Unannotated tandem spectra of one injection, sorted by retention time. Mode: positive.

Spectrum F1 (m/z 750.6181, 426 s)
[123.1186:1]
[184.0765:5]
[185.0802:3]
[285.2425:6]
[286.2460:4]
[287.2397:2]
[292.2940:2]
[305.2841:2]
[313.1518:1]
[313.2751:57]
[314.2789:60]
[315.2814:26]
[339.2899:4]
[341.2985:6]
[342.3094:3]
[343.3159:2]
[359.2537:3]
[361.2748:5]
[387.2937:2]
[390.2781:5]
[392.2911:2]
[399.3000:1]
[551.5029:21]
[552.5034:37]
[552.5501:2]
[553.5095:100]
[553.5697:2]
[569.4883:2]
[569.5262:5]
[570.5208:15]
[571.5223:30]
[571.5699:1]
[609.5053:3]
[609.5314:2]
[733.5446:3]
[733.5685:4]

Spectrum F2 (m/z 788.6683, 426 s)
[124.9996:3]
[184.0735:100]
[185.0763:7]
[262.2531:7]
[265.2563:4]
[339.2929:6]
[603.5323:89]
[608.5614:5]
[730.5725:3]
[770.6039:3]
[784.5864:8]

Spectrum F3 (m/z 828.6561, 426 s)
[184.0734:14]
[648.6259:3]
[666.6305:2]
[768.5884:1]
[770.6038:100]
[810.6781:4]
[828.6492:28]

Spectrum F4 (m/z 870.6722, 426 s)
[184.0742:10]
[684.5944:2]
[685.6076:19]
[729.5645:1]
[812.6140:100]

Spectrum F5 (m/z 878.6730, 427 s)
[184.0738:10]
[780.6671:8]
[798.6868:1]
[820.6176:100]
[878.6695:16]

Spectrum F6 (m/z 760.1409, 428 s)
[86.0980:2]
[125.0001:4]
[184.0737:100]
[741.6224:3]
[757.2008:2]

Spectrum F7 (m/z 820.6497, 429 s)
[184.0738:16]
[635.5865:1]
[762.5988:100]

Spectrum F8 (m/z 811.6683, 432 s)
[146.9807:2]
[184.0734:35]
[606.5493:5]
[627.5345:2]
[628.5334:13]
[751.5154:2]
[752.5267:20]
[793.6476:2]
[808.9828:1]
[811.6595:100]

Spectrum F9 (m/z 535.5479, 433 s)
[252.2672:10]
[253.2726:8]
[264.2691:83]
[265.2726:100]
[270.2775:2]
[271.2875:1]
[282.2802:12]
[283.2839:13]
[505.5191:7]
[517.5134:21]
[533.8019:2]

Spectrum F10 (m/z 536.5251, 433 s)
[95.1018:1]
[149.0468:1]
[221.0868:1]
[252.2669:2]
[253.2742:4]
[264.2689:24]
[265.0172:1]
[265.0327:1]
[265.2744:42]
[266.2776:21]
[271.2852:2]
[281.0512:17]
[282.2823:6]
[283.2809:8]
[284.2862:2]
[299.0569:3]
[326.9751:4]
[415.0443:4]
[503.1111:7]
[503.1301:2]
[506.5231:1]
[518.5179:11]
[519.1182:3]
[536.5294:100]

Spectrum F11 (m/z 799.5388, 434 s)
[184.0735:21]
[264.2682:15]
[265.2724:6]
[282.2870:1]
[283.2857:2]
[385.2684:3]
[385.2830:2]
[392.2895:1]
[528.3716:1]
[588.5692:1]
[589.5757:9]
[600.5687:9]
[601.5699:28]
[601.6313:1]
[602.5701:1]
[603.5941:4]
[618.5837:4]
[619.5845:29]
[627.5263:4]
[637.5828:4]
[658.5289:2]
[751.5118:6]
[751.5398:1]
[756.5028:6]
[780.6310:8]
[780.6578:2]
[781.6396:100]
[782.6423:3]
[785.6221:1]
[788.6168:54]
[789.5947:4]
[789.6206:6]
[790.6278:7]
[791.6186:6]
[792.6313:3]
[799.5407:27]

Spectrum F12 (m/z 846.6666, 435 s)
[184.0746:12]
[788.6145:100]
[846.6687:14]

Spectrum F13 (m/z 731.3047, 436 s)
[81.0710:1]
[97.1045:2]
[109.1026:3]
[121.1029:2]
[135.1166:2]
[136.1214:3]
[265.2478:2]
[266.2552:2]
[287.2727:2]
[292.3002:4]
[293.3026:4]
[294.3075:3]
[306.2860:3]
[308.2950:3]
[309.2989:2]
[339.2088:1]
[339.2896:71]
[340.2927:100]
[341.2263:2]
[341.2963:70]
[342.2991:7]
[390.2763:28]
[391.2795:50]
[392.2805:30]
[393.2794:3]
[447.2985:2]
[448.3013:1]
[463.3056:5]
[464.3011:5]
[466.3191:2]
[587.5372:4]
[588.5443:7]
[589.5454:47]
[590.5424:6]
[712.5549:3]
[712.5738:2]

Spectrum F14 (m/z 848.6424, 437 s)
[184.0729:11]
[185.0759:3]
[789.6156:16]
[790.6184:100]

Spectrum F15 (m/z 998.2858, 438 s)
[147.0656:1]
[149.0451:1]
[207.0314:1]
[221.0840:2]
[223.0637:3]
[225.0425:1]
[266.9986:3]
[268.9783:1]
[281.0512:11]
[285.0098:1]
[295.1043:1]
[297.0823:3]
[299.0616:3]
[341.0180:12]
[355.0702:40]
[359.0279:3]
[369.1213:1]
[371.1011:46]
[415.0361:3]
[429.0885:33]
[445.1198:30]
[503.1065:17]
[519.1370:5]
[577.1249:1]
[593.1542:1]
[651.1411:1]
[667.1725:1]
[725.1623:2]
[741.1918:2]
[947.2178:2]
[963.2482:23]
[995.0766:1]
[998.2835:100]

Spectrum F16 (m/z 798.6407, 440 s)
[184.0736:2]
[250.2541:1]
[262.2529:9]
[264.2686:5]
[280.2654:1]
[290.2843:2]
[356.3519:1]
[588.5696:7]
[600.5660:34]
[602.5879:3]
[618.5786:38]
[636.5925:5]
[655.5623:1]
[656.5642:2]
[657.5706:17]
[780.6305:100]
[798.6328:53]

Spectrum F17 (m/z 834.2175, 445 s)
[73.0489:1]
[184.0739:3]
[207.0335:1]
[223.0637:6]
[225.0420:1]
[266.9995:4]
[268.9785:1]
[281.0517:10]
[285.0096:2]
[297.0833:4]
[299.0623:3]
[341.0181:13]
[355.0706:48]
[359.0286:3]
[371.1013:53]
[373.0803:1]
[415.0370:1]
[429.0887:23]
[445.1198:30]
[447.0995:3]
[503.1071:2]
[519.1376:1]
[521.1151:1]
[648.5951:1]
[831.5209:1]
[834.2172:100]

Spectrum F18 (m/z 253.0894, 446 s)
[59.0637:38]
[88.9375:3]
[92.9294:1]
[114.9549:2]
[116.9687:76]
[118.9811:1]
[134.9797:6]
[152.9900:5]
[195.0362:100]
[195.0766:1]
[253.0907:10]

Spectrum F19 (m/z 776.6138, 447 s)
[59.0634:1]
[184.0738:16]
[185.0753:1]
[186.0775:1]
[266.2836:1]
[285.2971:1]
[341.0233:1]
[355.0711:2]
[356.0750:1]
[357.0669:1]
[371.1016:2]
[372.0988:1]
[373.0981:2]
[385.2741:3]
[392.2947:2]
[445.1184:1]
[446.1227:1]
[447.1212:1]
[565.5678:1]
[577.5784:1]
[578.5751:1]
[591.5475:1]
[594.5793:3]
[595.5824:7]
[596.5873:20]
[612.5877:4]
[613.5944:11]
[614.5972:33]
[633.5812:4]
[635.5673:2]
[718.5663:1]
[741.6242:1]
[759.6002:1]
[776.6221:100]

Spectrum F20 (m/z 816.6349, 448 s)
[184.0731:100]
[185.0763:27]
[186.0784:16]
[262.2514:3]
[589.5688:4]
[600.5695:3]
[601.5677:17]
[618.5771:6]
[619.5847:22]
[631.5607:17]
[675.5877:5]
[740.6371:4]
[756.5237:5]
[781.6322:65]
[799.6454:37]
[813.6770:3]
[814.0233:3]

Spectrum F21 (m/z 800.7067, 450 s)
[184.0741:100]
[185.0761:14]
[262.2525:3]
[263.2568:3]
[264.2683:6]
[590.5947:2]
[601.5798:3]
[602.5894:13]
[603.5911:9]
[619.5854:3]
[620.5967:80]
[631.5640:3]
[638.6090:94]
[742.5782:5]
[757.5216:3]
[765.6434:25]
[782.6451:58]
[783.6492:16]

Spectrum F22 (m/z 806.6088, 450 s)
[184.0741:21]
[185.0779:2]
[413.3041:1]
[414.3099:2]
[415.3152:2]
[626.5922:2]
[628.5995:1]
[665.5780:4]
[748.6207:100]

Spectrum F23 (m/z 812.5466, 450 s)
[124.9983:2]
[184.0744:33]
[185.0743:3]
[207.9945:2]
[252.2632:2]
[263.2581:2]
[264.2655:13]
[265.2715:2]
[282.2889:1]
[341.3082:7]
[602.5830:6]
[614.5893:33]
[614.6230:3]
[616.6108:4]
[627.5346:17]
[632.6023:44]
[650.6096:2]
[754.5760:7]
[793.6407:2]
[793.6695:4]
[794.6490:100]
[794.6976:5]
[806.5989:2]
[810.6302:2]
[810.6865:3]
[812.5399:28]

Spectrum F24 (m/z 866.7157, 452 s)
[59.0637:5]
[184.0738:4]
[262.2533:1]
[264.2688:3]
[610.5916:4]
[628.5998:15]
[646.6105:2]
[790.6519:34]
[808.6615:10]
[830.6445:1]
[863.9243:1]
[866.7121:100]

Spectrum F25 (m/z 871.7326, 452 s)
[184.0732:19]
[219.1738:2]
[685.6182:1]
[686.6147:12]
[795.6571:2]
[813.6799:100]
[871.7330:22]

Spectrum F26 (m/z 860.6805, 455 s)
[184.0735:13]
[264.2683:2]
[628.6003:1]
[675.6136:3]
[802.6288:100]
[860.6790:43]

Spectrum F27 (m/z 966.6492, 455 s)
[184.0732:8]
[488.3406:1]
[566.2202:1]
[772.6183:100]
[906.5452:3]
[906.6296:3]
[966.6447:20]

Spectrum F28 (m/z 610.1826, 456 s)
[73.0488:2]
[147.0648:3]
[149.0446:1]
[207.0340:1]
[221.0842:12]
[239.0949:1]
[265.0190:1]
[266.9992:10]
[268.9754:2]
[281.0518:13]
[285.0094:3]
[299.0637:2]
[311.2548:1]
[326.9658:3]
[339.0327:1]
[339.2887:1]
[341.0204:1]
[355.0700:69]
[371.1020:2]
[384.9572:1]
[400.9850:9]
[415.0372:6]
[419.0029:1]
[489.0544:4]
[575.5080:2]
[577.1287:4]
[593.1617:1]
[610.1837:100]

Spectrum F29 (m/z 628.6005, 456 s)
[207.0351:1]
[262.2546:22]
[264.2671:18]
[267.0011:3]
[280.2652:2]
[281.0504:3]
[282.2723:3]
[285.0057:2]
[355.0652:5]
[355.0843:4]
[359.0263:2]
[371.1007:8]
[598.5958:3]
[610.5681:5]
[610.5967:5]
[628.5986:100]

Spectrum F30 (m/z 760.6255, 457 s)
[184.0744:29]
[267.2874:2]
[284.2978:4]
[285.3001:3]
[286.3040:2]
[302.3090:2]
[303.3124:2]
[311.2576:2]
[312.3309:4]
[313.2737:53]
[339.2897:20]
[371.0954:2]
[561.5662:2]
[562.5908:2]
[563.5364:100]
[578.5865:20]
[579.5891:25]
[580.5902:59]
[581.5429:85]
[590.5734:2]
[591.5624:6]
[596.5966:15]
[597.6031:34]
[598.5999:100]
[619.5641:45]
[742.6536:4]
[743.5854:2]
[758.1627:1]

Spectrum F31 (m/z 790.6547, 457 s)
[184.0737:68]
[185.0768:6]
[262.2524:10]
[264.2678:7]
[605.5449:100]
[610.5949:10]
[612.6125:4]
[628.5983:7]

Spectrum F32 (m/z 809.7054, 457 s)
[217.0169:1]
[262.2529:10]
[263.2565:6]
[264.2686:7]
[265.2711:4]
[599.5873:1]
[610.5884:3]
[611.5944:12]
[613.6078:2]
[615.4916:3]
[626.5826:8]
[628.6008:6]
[629.6039:40]
[646.6120:1]
[647.6137:6]
[750.5718:14]
[790.6571:2]
[791.6570:100]

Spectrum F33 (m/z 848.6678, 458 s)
[184.0731:15]
[651.5376:2]
[661.6069:9]
[662.6101:4]
[662.6306:3]
[663.6161:47]
[707.6010:1]
[790.6282:100]
[792.5547:3]

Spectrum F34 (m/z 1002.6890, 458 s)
[116.9690:5]
[195.0366:61]
[355.0834:3]
[614.5444:4]
[663.6190:42]
[790.5913:14]
[790.6586:100]
[808.5513:9]
[808.6115:18]
[808.6600:71]
[1002.6933:89]

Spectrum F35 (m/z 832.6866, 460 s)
[184.0743:38]
[185.0706:2]
[339.2894:3]
[612.6074:36]
[617.5903:4]
[630.6193:18]
[630.6426:2]
[647.6012:66]
[772.5212:17]
[774.6377:100]
[792.5429:4]
[797.6566:15]
[803.1427:9]
[815.6861:11]

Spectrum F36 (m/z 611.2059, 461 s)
[73.0495:4]
[147.0660:2]
[149.0459:3]
[221.0844:14]
[222.0865:11]
[239.1008:3]
[240.0939:3]
[267.0005:14]
[268.0000:13]
[268.9734:1]
[268.9850:2]
[269.9784:4]
[281.0530:12]
[282.0535:12]
[285.0106:6]
[286.0129:5]
[299.0636:3]
[300.0630:3]
[313.2757:10]
[326.9672:4]
[327.9671:6]
[337.2731:9]
[353.9341:1]
[355.0715:60]
[356.0710:100]
[371.1053:3]
[372.1058:3]
[400.9872:6]
[401.9863:12]
[415.0403:3]
[416.0364:10]
[490.0580:6]
[575.5055:20]
[576.4998:3]
[578.1268:11]
[594.1548:4]

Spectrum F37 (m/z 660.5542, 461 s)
[57.0397:2]
[83.0867:1]
[93.0759:1]
[95.0863:2]
[121.1030:2]
[123.1144:2]
[133.1057:4]
[135.1197:2]
[147.1126:2]
[171.1206:4]
[175.1501:4]
[185.1411:4]
[189.1239:1]
[189.1606:4]
[199.1488:2]
[201.1677:4]
[203.1809:7]
[215.1894:2]
[239.2322:4]
[245.2281:3]
[265.2484:3]
[269.2243:9]
[287.2402:17]
[295.2451:2]
[313.2674:15]
[321.2440:2]
[339.2889:100]
[340.0413:1]
[341.8159:1]
[342.9662:2]
[361.2717:29]
[387.2755:2]
[387.2908:7]
[625.5092:26]
[643.5240:43]
[660.5513:96]

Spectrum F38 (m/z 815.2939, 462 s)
[86.0990:2]
[125.0010:4]
[184.0745:100]
[185.0773:17]
[796.6716:5]
[812.0716:2]

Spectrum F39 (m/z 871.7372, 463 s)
[184.0742:17]
[811.0658:1]
[813.6813:100]
[871.7341:11]

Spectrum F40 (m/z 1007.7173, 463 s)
[184.0740:12]
[813.6804:100]
[1007.7076:19]

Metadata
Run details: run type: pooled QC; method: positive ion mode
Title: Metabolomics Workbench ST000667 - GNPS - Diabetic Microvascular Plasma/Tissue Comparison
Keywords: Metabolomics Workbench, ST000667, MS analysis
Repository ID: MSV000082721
